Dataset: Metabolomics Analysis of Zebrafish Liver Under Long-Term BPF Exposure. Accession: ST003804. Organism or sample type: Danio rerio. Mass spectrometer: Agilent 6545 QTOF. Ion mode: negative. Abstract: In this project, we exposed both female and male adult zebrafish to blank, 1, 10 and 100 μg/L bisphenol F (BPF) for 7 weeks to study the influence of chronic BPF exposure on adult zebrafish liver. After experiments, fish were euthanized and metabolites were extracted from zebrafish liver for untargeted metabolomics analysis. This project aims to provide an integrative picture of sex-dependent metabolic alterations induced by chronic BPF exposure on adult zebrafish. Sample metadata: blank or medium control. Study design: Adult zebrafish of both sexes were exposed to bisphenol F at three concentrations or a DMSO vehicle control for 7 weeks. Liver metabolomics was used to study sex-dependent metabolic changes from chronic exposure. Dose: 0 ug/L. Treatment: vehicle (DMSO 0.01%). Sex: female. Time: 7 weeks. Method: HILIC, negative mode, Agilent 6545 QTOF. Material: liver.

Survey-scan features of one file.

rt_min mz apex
8.40 117.0 4.9e4
8.40 161.0 1.6e4
8.40 73.0 1.4e4
8.40 198.9 7.8e3
8.40 154.9 4.9e3
8.40 236.9 3.7e3
8.40 298.9 1.3e3
8.40 200.9 1.2e3
8.40 336.8 1.2e3
8.40 75.0 9.0e2
8.40 238.9 7.6e2
8.42 156.9 7.7e2
8.42 260.9 5.5e2
8.42 292.8 5.0e2
8.48 220.9 1.4e3
8.50 138.9 2.8e3
8.50 182.9 2.7e3
8.51 204.9 1.4e3
8.55 101.0 1.7e4
8.55 123.0 3.8e3
8.55 167.0 2.4e3
8.56 145.0 2.7e3
8.56 188.9 8.8e2
8.65 611.1 1.0e3
8.66 305.1 6.9e2
8.88 194.9 7.8e2
8.90 579.0 2.5e3
8.95 104.0 2.7e3
8.95 133.0 9.0e2
8.95 97.0 5.1e2
8.96 173.1 7.7e2
9.14 97.0 5.2e2
9.23 320.1 1.1e3
9.77 97.0 5.9e2
10.32 96.0 9.2e2
10.84 232.9 1.5e3
10.90 97.0 6.5e2
10.95 174.0 9.7e2
11.15 77.0 9.1e2
11.58 95.0 1.5e4
11.73 105.9 4.8e2
12.03 173.0 8.1e3
12.29 154.9 1.4e3
12.89 283.3 7.9e2
13.14 83.0 6.1e2
14.04 91.0 9.0e2
14.07 175.0 2.3e3
14.15 191.0 5.4e2
15.91 293.2 5.2e2
15.99 105.9 6.2e2
15.99 97.0 5.9e2
16.01 173.0 7.4e3
16.01 337.9 1.6e3
16.01 232.9 1.4e3
16.03 249.0 4.6e4
16.08 119.0 4.0e4
16.08 966.0 6.3e3
16.19 99.0 4.7e2
16.34 119.0 1.8e4
16.38 163.0 5.3e2
16.68 119.0 1.5e4
16.79 119.0 1.4e4
17.56 119.0 1.3e4
17.68 119.0 1.2e4
17.94 163.0 5.2e2
18.01 119.0 1.2e4
18.95 119.0 1.3e4
19.71 119.0 1.2e4
20.01 119.0 1.1e4
20.21 119.0 1.2e4
20.35 119.0 1.1e4
20.63 119.0 1.1e4
21.61 119.0 1.2e4
22.53 119.0 1.1e4
22.97 119.0 1.1e4
23.17 119.0 1.2e4
23.23 119.0 1.1e4
23.42 119.0 1.1e4
23.63 119.0 1.1e4
23.82 119.0 1.2e4
